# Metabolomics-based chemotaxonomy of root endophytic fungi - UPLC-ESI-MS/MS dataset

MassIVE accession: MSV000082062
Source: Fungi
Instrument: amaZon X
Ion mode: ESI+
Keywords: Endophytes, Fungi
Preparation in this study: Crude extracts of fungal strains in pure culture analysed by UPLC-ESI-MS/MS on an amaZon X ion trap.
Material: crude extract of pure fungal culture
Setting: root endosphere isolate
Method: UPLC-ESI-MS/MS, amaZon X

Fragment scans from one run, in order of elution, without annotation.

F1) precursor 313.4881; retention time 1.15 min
strong (>30%): 257.2059 123.1044 239.1718
medium (5-30%): 159.2005 172.1174 295.1244 268.0632 187.0219 269.2576 211.1198

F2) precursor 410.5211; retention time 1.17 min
strong (>30%): 283.1276 190.0588
medium (5-30%): 289.0514 162.0926 284.1262 191.0835 134.1032 393.2361
weak (<5%): 285.1507 163.0998

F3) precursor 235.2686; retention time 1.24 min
strong (>30%): 207.0676 217.1096 193.0309 165.0297 189.9185 191.0517 220.0730
medium (5-30%): 218.1075 189.0871 121.0792

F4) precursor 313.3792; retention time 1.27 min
strong (>30%): 257.2238 123.0700 151.1325 236.0316
medium (5-30%): 295.0433 267.0717 277.0680 258.1274 251.8250 248.9002

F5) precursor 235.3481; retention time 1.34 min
strong (>30%): 191.0861 207.0023 189.9691 220.0083 217.1277
medium (5-30%): 165.0374 217.9905 199.0831 175.0735 159.1044

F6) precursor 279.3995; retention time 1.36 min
strong (>30%): 180.0556 219.0138 261.0737
medium (5-30%): 220.0468 153.0707 263.2205 182.0632 120.1267 245.2178 217.1051

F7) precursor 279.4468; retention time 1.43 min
strong (>30%): 180.0076 219.0121
medium (5-30%): 261.0982 200.9463 220.0699 207.1212 260.0567 193.1185 163.1218 153.0079

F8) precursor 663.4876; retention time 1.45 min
strong (>30%): 607.2979 551.2938 608.2942
medium (5-30%): 552.2761 495.2441 549.2417 496.1826
weak (<5%): 609.3169 336.0830 600.1198

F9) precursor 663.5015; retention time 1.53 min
strong (>30%): 607.3053 551.2433 608.2879
medium (5-30%): 552.2434 495.2557 496.2453 646.1776 549.2642
weak (<5%): 334.1273 607.6469

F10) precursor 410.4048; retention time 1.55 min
strong (>30%): 283.1380 190.0539 162.0780
medium (5-30%): 284.1050 288.9620 134.0951 288.7092 191.1043 289.9904 163.1396

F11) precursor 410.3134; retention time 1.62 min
strong (>30%): 283.1606 190.0577 162.0792
medium (5-30%): 284.1492 289.1210 134.1112 336.0797 288.7607 191.1034 311.9940

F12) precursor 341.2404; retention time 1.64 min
strong (>30%): 139.1386 285.2481 281.9663 322.2683 149.0966 210.0056 191.1118 200.2092 179.9906 179.0820

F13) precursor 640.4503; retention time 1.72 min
strong (>30%): 196.1554 214.1364 527.1791
medium (5-30%): 427.2028 622.1996 612.2300 528.1851 602.9673 310.1774 629.7802

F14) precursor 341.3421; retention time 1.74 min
strong (>30%): 322.1163 305.3751 277.0536 266.1658 323.1700 320.8034 152.8038 281.1593 235.9616 163.1475

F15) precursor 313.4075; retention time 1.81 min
strong (>30%): 257.2830 123.1040 172.1887 125.1060 293.9614 253.9491 143.0255 295.0872 254.1619 196.0029

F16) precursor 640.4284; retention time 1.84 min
strong (>30%): 196.1278 214.1342 527.1991 427.2307
medium (5-30%): 613.3094 578.0730 620.8479 623.2536 197.0709 578.9647

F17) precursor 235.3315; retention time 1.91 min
strong (>30%): 207.0287 217.0776 189.9362 191.0637 189.0867 220.0966 163.0986
medium (5-30%): 159.0930 131.1031 165.0663

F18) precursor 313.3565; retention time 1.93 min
strong (>30%): 123.0986 109.0939 239.2411 257.2333 295.1059 296.0462 253.9527 151.1879 297.1285
medium (5-30%): 172.1508

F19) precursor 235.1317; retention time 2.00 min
strong (>30%): 207.0307 191.1335 217.0932 189.0456 220.0605 194.0072 189.9051
medium (5-30%): 175.1028 219.0006 192.2357

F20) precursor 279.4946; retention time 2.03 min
strong (>30%): 180.0815
medium (5-30%): 218.9917 261.0181 182.0110 153.0504 215.0746 262.0064 148.9818 219.9740 248.0779

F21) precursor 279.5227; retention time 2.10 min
strong (>30%): 180.0634
medium (5-30%): 218.9999 182.0244 261.0328 153.0291 262.1317 205.0261 252.1929 209.1732 263.1417

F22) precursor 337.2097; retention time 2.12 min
strong (>30%): 267.0471 205.0912 189.0137 143.0554 231.0367 249.0336
medium (5-30%): 268.0373 206.0931 115.0804 250.0379

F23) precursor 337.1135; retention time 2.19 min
strong (>30%): 205.0701 267.0364 189.0212
medium (5-30%): 231.0087 249.0104 143.0396 268.1276 221.1196 206.0792 115.1163

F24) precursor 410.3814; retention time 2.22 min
strong (>30%): 283.1385 190.0596 162.0869
medium (5-30%): 284.1750 288.8950 191.1135 289.1377 334.0857 134.1346 387.4234

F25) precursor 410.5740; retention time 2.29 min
strong (>30%): 283.1549 190.0817
medium (5-30%): 289.0919 162.0939 284.2255 191.0159 336.1144 393.0416
weak (<5%): 334.0886 391.2229

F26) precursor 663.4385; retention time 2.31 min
strong (>30%): 607.2828 551.2928 608.2554
medium (5-30%): 552.3154 495.1761 607.7533 496.2563 549.3096 609.2170
weak (<5%): 641.3677

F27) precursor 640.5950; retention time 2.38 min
strong (>30%): 196.1069 214.0888
medium (5-30%): 527.1727 427.2411 197.0834 602.9738 622.2430 612.1945 621.1454 528.2264

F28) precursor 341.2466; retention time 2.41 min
strong (>30%): 267.1672 285.2617 109.1353 322.2990 282.0200 281.1896 312.9966 151.1648 256.0783 286.1924

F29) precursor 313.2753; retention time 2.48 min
strong (>30%): 257.2629 253.9888 295.0389 296.0894 238.8316 267.1740
medium (5-30%): 307.0844 137.0442 256.0352 265.9283

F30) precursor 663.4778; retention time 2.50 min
strong (>30%): 607.2574 551.2565 608.2331
medium (5-30%): 552.2876 495.1827 549.2423 553.2985 646.0791 496.2207 609.2838

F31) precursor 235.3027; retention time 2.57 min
strong (>30%): 190.0211 207.1626 189.0851 175.0572 191.0768 217.0745 199.0851 192.9976
medium (5-30%): 220.0412 165.0228

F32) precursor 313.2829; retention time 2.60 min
strong (>30%): 109.1248 296.3011 295.2092 239.2846 137.1193 254.0369 250.0284 257.2365 240.1629 125.1214

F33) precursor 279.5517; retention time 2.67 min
strong (>30%): 180.0309
medium (5-30%): 205.0400 218.9931 260.9941 262.0529 182.0215 220.1019 243.1461 120.1266 248.0650

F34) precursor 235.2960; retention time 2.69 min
strong (>30%): 207.0403 189.9636 175.1297 191.0883 216.9413 219.9832 217.1412
medium (5-30%): 163.1470 189.1028 193.0452

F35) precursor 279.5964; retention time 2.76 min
strong (>30%): 180.0459
medium (5-30%): 219.0127 205.0112 182.0431 201.1738 262.2166 220.0444 153.0906 230.0895 263.2589

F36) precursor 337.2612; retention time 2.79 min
strong (>30%): 205.0837 189.0310 267.0193 249.0285 231.0533
medium (5-30%): 143.0899 221.0870 189.9922 319.0082 206.0118

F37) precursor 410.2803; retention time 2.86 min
strong (>30%): 283.1657 190.0472
medium (5-30%): 162.0762 289.0334 284.1604 190.9958 389.0391 134.1705 367.8582 391.3402

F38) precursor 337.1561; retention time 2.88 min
strong (>30%): 205.0805 267.0160 189.0124 143.0499 249.0493
medium (5-30%): 231.0418 221.0518 206.0545 333.9935 203.0963

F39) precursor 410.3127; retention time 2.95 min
strong (>30%): 283.1540 190.0389
medium (5-30%): 289.0578 162.0534 284.1630 191.0833 288.6806 336.1409 134.0850 393.2530

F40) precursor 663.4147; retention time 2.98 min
strong (>30%): 607.2798 551.2632 608.3073
medium (5-30%): 552.2325 495.1972 549.2341 600.0369 646.1901 550.2166
weak (<5%): 336.0386

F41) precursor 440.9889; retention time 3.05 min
strong (>30%): 396.0543 397.0665 423.0755
medium (5-30%): 382.0111 421.9854 424.1370 341.9641 379.0262 308.1131 310.1617

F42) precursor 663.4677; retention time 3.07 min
strong (>30%): 607.2681 551.2649 608.2625
medium (5-30%): 552.2532 495.2165 496.2118 646.1506 552.5215 336.1010 549.3259

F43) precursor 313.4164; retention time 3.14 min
strong (>30%): 257.1747 295.1313 238.1022 294.1029 267.1567 173.1277 103.1297 296.0156 282.8421 137.1029

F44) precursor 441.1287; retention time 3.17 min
strong (>30%): 396.0194 397.0081
medium (5-30%): 423.1090 342.7006 341.8527 342.3530 382.9665 422.1570 343.9855 381.9649

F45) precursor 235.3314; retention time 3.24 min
strong (>30%): 217.1132 189.9401 191.1093 220.0704 206.9941 121.1401
medium (5-30%): 175.9281 216.1121 163.0203 165.1606

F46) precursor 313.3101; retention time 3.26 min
strong (>30%): 257.2264 294.1034 294.8967 111.1367 172.1529 109.1500 295.2038 253.8409 296.1219 227.1689

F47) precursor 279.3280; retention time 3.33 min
strong (>30%): 180.0622
medium (5-30%): 219.0294 261.1328 252.0676 230.0976 263.2559 260.3045 262.1393 200.9584 219.9716

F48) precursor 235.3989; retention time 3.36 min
strong (>30%): 189.9383 191.0622 217.0848 207.0883 175.0559 165.1887 191.2082 188.9563 193.0085 220.0238

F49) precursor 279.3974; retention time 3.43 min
strong (>30%): 180.0246 219.0161
medium (5-30%): 220.0407 250.0568 182.0421 230.0974 262.0563 260.0951 245.1038 192.9927

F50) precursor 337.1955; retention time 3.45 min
strong (>30%): 205.0833 267.0555 189.0215
medium (5-30%): 143.0738 231.0526 249.0604 221.0988 268.0303 206.0855 222.0719

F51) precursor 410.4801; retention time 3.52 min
strong (>30%): 283.1281 190.0435
medium (5-30%): 162.1155 288.8437 284.1432 163.0358 289.1283 391.1193 393.1530 288.3325

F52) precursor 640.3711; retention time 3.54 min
strong (>30%): 196.1143 214.1175 603.0207 427.2100 622.9719
medium (5-30%): 612.2844 580.0359 527.2561 575.8575 576.9608

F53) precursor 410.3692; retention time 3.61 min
strong (>30%): 283.1273 190.0560 289.0540 162.0930
medium (5-30%): 284.1754 191.0334 290.0684 393.2258 134.1505 388.2136

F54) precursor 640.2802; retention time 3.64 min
strong (>30%): 196.1171 214.1078 527.2601 628.3031
medium (5-30%): 578.9535 427.2537 621.9681 612.1770 620.9467 310.0540

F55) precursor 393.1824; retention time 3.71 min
strong (>30%): 374.0618 370.9653 268.1524 167.0291 357.0242 279.0897 375.3421 269.1112 149.0286 374.2131

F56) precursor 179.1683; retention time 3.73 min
strong (>30%): 159.9522 159.1319 136.0534 161.0754 160.1850
medium (5-30%): 135.0527 107.1150 147.1458 122.0627 120.1059

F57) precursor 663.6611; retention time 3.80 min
strong (>30%): 607.3217 551.2593 608.2833 552.2649
medium (5-30%): 495.2132 549.2090 646.0683 601.9163 553.3282 647.1381

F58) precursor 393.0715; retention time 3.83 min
strong (>30%): 268.1354 374.0954 375.1331 148.9808 373.0696 376.1643 371.4198 167.0239
medium (5-30%): 279.0280 267.0522

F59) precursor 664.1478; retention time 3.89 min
strong (>30%): 391.9709 393.9582
medium (5-30%): 392.9618 607.3102 345.9223
weak (<5%): 551.2844 608.2894 347.9479 662.2578

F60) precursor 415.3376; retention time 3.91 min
strong (>30%): 356.0095 133.0913 177.0258 299.0179 327.1634
medium (5-30%): 338.9897 371.2180 300.0056 357.0570 283.1378

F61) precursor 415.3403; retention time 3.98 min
strong (>30%): 133.1085 356.0250 299.0354 368.9767 396.9343 357.1094 327.1672
medium (5-30%): 309.1192 177.0780 370.0227

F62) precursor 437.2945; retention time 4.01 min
strong (>30%): 420.1306 418.0697 351.1333 415.0082 305.0624 417.0154 418.2863 396.9368 421.3344 392.9359

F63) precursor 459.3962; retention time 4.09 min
strong (>30%): 177.0816 415.1894 133.0845 371.1744 221.0716 441.0873
medium (5-30%): 233.0476 338.1781 353.1648 327.1349

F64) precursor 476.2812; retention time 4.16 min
strong (>30%): 459.2019 249.0679
medium (5-30%): 460.2047 250.1144
weak (<5%): 414.0629 415.1092 457.0116 458.2827 461.2186 413.1823

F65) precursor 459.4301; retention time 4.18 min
strong (>30%): 338.0689 442.1509 133.0529 415.1680 436.9234 416.1062 441.0726 443.0154 440.1806 424.1664

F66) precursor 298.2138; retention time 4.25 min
strong (>30%): 192.1113 222.1255 280.1480 262.1375
medium (5-30%): 162.1400 193.1183 180.0628 244.1319 220.1573 204.1400

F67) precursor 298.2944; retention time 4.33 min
strong (>30%): 192.1138 222.1302 262.1268 280.1341
medium (5-30%): 162.1565 193.1246 223.1205 263.1934 281.1845 180.0684

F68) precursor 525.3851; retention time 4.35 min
strong (>30%): 506.0073 454.1278 455.1569 509.3986 507.1953 489.9503 508.2909 506.8736 517.2936 464.0581

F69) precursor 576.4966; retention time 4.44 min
strong (>30%): 326.1735 461.2275 251.1096 211.1100
medium (5-30%): 327.1146 462.2422 183.1406 561.1649 252.1652 558.0444

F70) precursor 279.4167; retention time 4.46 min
strong (>30%): 260.0928 219.0220 219.9849 261.0938 180.0328 262.1679 207.0960 206.0257 243.0172 224.1143

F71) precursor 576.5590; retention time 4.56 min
strong (>30%): 461.2407 326.1336
medium (5-30%): 251.1126 211.1364 528.8911 183.0540 327.2213 559.3173 557.0825 529.1735

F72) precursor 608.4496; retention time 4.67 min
strong (>30%): 591.2079
medium (5-30%): 592.1466 590.0702 478.9974 545.0348 462.0513 598.6733 480.0411 570.9441 590.6801

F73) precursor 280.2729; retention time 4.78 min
strong (>30%): 262.1474 244.1638
medium (5-30%): 202.1331 263.1611 245.1700
weak (<5%): 180.0914 220.1426 204.1387 192.1751 174.0770

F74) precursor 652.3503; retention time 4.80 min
strong (>30%): 635.1888 636.2321 353.1092 633.9802 581.2080 588.9958 606.0137 634.9848 440.2275
medium (5-30%): 604.7372

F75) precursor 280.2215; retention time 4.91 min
strong (>30%): 262.1331 261.1240 204.1251 260.1730
medium (5-30%): 244.1264 165.1082 205.1104 180.0638 109.1089 189.0855

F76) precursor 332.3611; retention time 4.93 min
strong (>30%): 296.1050 180.0525
medium (5-30%): 314.0750 313.1733 214.0077 297.1360 196.0228 313.3549 315.0497 278.1116

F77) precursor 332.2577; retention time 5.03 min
strong (>30%): 296.0986
medium (5-30%): 313.2245 314.0232 180.0344 297.1205
weak (<5%): 196.0045 315.0746 165.1014 289.1386 214.1842

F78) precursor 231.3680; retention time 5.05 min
strong (>30%): 170.0909
medium (5-30%): 204.0930 197.9958 189.1310 156.0270 213.0848 212.0268 141.8969 127.9809 221.2073

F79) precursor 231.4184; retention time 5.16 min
strong (>30%): 170.0632
medium (5-30%): 128.0628 171.1907 197.9966 211.8743 206.8597 186.0216 211.1782 156.1228 110.1155

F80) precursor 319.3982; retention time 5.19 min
strong (>30%): 301.1023 290.0960 302.0762 300.1265
medium (5-30%): 193.0124 163.0476 284.1364 218.9651 241.0300 247.1003

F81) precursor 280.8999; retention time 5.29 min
strong (>30%): 209.0820 191.0957 263.1086 137.0897
medium (5-30%): 151.1090 135.1156 193.0725 245.1168 153.1020 207.1823

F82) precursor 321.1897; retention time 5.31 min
strong (>30%): 249.0671 293.1777
medium (5-30%): 263.1018 249.9781 221.0477 301.1589 133.0455
weak (<5%): 302.9606 287.0906 290.1254

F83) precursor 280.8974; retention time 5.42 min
strong (>30%): 191.0996 209.0985 263.0926 262.1068 193.0722 137.1072 261.1251
medium (5-30%): 245.1309 180.0571 151.0718

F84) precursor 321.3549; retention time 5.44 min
strong (>30%): 290.1148 249.0884 303.1198 302.1129 250.0162 293.1083 304.0797 161.9731 263.0793
medium (5-30%): 297.8236

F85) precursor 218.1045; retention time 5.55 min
strong (>30%): 184.0321 197.9395 176.0541 190.1025 200.1144
medium (5-30%): 198.1347 175.1423 160.1617 194.9146 188.0531

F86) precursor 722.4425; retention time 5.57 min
strong (>30%): 576.2805 704.3412 705.3093 720.3994 577.2723 414.3499 415.3053
medium (5-30%): 658.9349 703.1376 704.8522

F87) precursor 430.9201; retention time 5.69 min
strong (>30%): 358.2659 357.2101 356.2511
medium (5-30%): 359.2458 360.3535 340.1898 412.2289 342.2532 415.1489 206.1952

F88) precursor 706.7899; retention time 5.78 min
strong (>30%): 560.3372 561.3220 398.3385
medium (5-30%): 399.2467 562.2777 706.7842 496.0531 399.4933
weak (<5%): 563.2621 340.3344

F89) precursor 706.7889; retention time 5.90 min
strong (>30%): 560.2990 561.3228 398.3395
medium (5-30%): 562.3063 399.3403 381.2720 380.2913
weak (<5%): 704.2925 659.2886 405.2093

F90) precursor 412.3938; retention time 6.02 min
strong (>30%): 394.1457 393.2185 395.1113 396.2534
medium (5-30%): 283.1397 284.0769 294.0900 299.1572 162.1443 377.2231

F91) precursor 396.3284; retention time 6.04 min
strong (>30%): 134.0834 248.0944 368.1870 378.2026 377.1662 318.1342
medium (5-30%): 202.0687 379.1670 348.1451 376.1051

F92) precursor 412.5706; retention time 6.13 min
strong (>30%): 397.2598 267.1055 394.2482
medium (5-30%): 396.2256 398.2565 379.2723 382.2224 239.0895 395.2099 173.0434

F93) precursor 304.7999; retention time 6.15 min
strong (>30%): 231.0834 287.0775 109.1440 263.0508 259.0972 269.0841 177.1124 277.1212 203.1160
medium (5-30%): 213.0457

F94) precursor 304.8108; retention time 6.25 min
strong (>30%): 231.1157 287.0815 109.1181 245.1244 177.0509
medium (5-30%): 274.1229 277.0563 285.0040 263.1088 135.1425

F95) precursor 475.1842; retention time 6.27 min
strong (>30%): 347.1707 457.2218 455.2344
medium (5-30%): 348.1629 439.1953 365.2243 458.2382 329.1967 456.2206 437.2359

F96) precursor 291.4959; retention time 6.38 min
strong (>30%): 221.0525 273.1190
medium (5-30%): 245.1085 185.1021 222.0639 219.0372 274.1331 165.0208 187.1146 178.9865

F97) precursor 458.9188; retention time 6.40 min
strong (>30%): 439.2303 441.2115 423.2672 440.2270 421.2675 442.2098
medium (5-30%): 422.2643 405.2514 283.1887 403.2308

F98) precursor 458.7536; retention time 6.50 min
strong (>30%): 439.1794 441.2594 423.2588 421.2145 440.1938 442.2266 403.2385
medium (5-30%): 422.2171 405.2002 285.1638

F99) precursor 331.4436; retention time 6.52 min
strong (>30%): 231.1962 261.0156 313.1240 279.0405
medium (5-30%): 160.0676 235.0978 262.0140 232.1656 219.1632 314.1492

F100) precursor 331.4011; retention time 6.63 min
strong (>30%): 313.1616 219.1183 312.1270 261.0505 246.2216 314.1928 220.1439
medium (5-30%): 276.1382 315.0564 286.1235

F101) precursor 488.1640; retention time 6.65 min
strong (>30%): 471.2066 470.2216 468.2172 469.2543 472.2021
medium (5-30%): 453.2465 373.2664 452.2462 198.0899 205.0751

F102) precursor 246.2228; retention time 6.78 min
strong (>30%): 218.1304 228.1804 204.1223
medium (5-30%): 202.1348 189.1045 162.0912 176.1072 231.1188 190.1199 229.1692

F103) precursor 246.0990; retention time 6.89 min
strong (>30%): 189.1056 227.1177 173.0203
medium (5-30%): 229.1208 175.1096 187.0816 217.1554 203.1353 174.1060 199.1198

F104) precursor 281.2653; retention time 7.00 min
strong (>30%): 180.0670 245.1438 263.1275
medium (5-30%): 262.1453 189.1365 246.1325 153.1018 182.0560 227.1281 181.0132

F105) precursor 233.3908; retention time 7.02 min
strong (>30%): 205.0976
medium (5-30%): 215.0639 187.1464 206.2101 145.1314 191.0396 123.0095 163.1533 216.9464 173.0850

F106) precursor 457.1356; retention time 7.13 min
strong (>30%): 439.2097 437.2150 421.2340 440.2361 438.2060
medium (5-30%): 419.1791 265.1396 422.1700 403.2605 285.1747

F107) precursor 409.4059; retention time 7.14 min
strong (>30%): 337.1248 271.0760 319.1411 391.1728
medium (5-30%): 283.1305 373.2153 392.1389 390.2377 338.0973 301.1068

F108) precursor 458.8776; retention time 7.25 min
strong (>30%): 441.2353 439.2156 423.2341 440.2070 421.2211
medium (5-30%): 442.2758 287.1875 411.2428 424.2347 269.1254

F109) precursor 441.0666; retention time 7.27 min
strong (>30%): 423.2329 421.2352 422.2135 405.2499
medium (5-30%): 424.1819 267.1397 387.1951 403.2133 229.1287 283.1638

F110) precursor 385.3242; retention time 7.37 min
strong (>30%): 367.1051
medium (5-30%): 263.0542 368.1565 293.1219 349.1052 249.1113 230.9877
weak (<5%): 321.0488 317.1934 331.1191

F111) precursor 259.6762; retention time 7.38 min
strong (>30%): 233.1375
medium (5-30%): 242.1584 177.1095 205.0916 243.0764 215.1235 191.1487 123.0907 175.1544 147.1315

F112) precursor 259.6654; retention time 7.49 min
strong (>30%): 233.0799 205.0885 137.0694 243.0756
medium (5-30%): 215.0999 151.1615 241.1168 187.1248 173.1102 164.9995

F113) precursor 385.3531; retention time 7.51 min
strong (>30%): 367.0928
medium (5-30%): 322.9616 263.0885 293.1107 349.1298 356.0958 368.1339 366.0865 297.0381
weak (<5%): 249.0535

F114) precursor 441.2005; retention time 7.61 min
strong (>30%): 423.2199 421.2200 422.1928 424.1984
medium (5-30%): 405.2386 425.2351 269.1717 297.1518 323.1001 211.1685

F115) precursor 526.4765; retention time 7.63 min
strong (>30%): 508.2073 509.1890 507.1958 490.2725 510.2246 482.2969
medium (5-30%): 491.2316 464.2717 462.1944 492.1882

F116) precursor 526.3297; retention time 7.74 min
strong (>30%): 508.2379 509.2119
medium (5-30%): 490.2485 507.2348 419.2534 510.1906 491.2207 372.1433 482.0555 506.2349

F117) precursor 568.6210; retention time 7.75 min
strong (>30%): 550.2626 551.2105 552.2153
medium (5-30%): 549.2278 534.2440 524.2072 532.2365 533.1732 526.2718 479.1343

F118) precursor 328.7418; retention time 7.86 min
strong (>30%): 218.9856 285.1077
medium (5-30%): 242.1670 237.0232 311.0721 241.2208 246.0626 221.1114 219.9922 299.0393
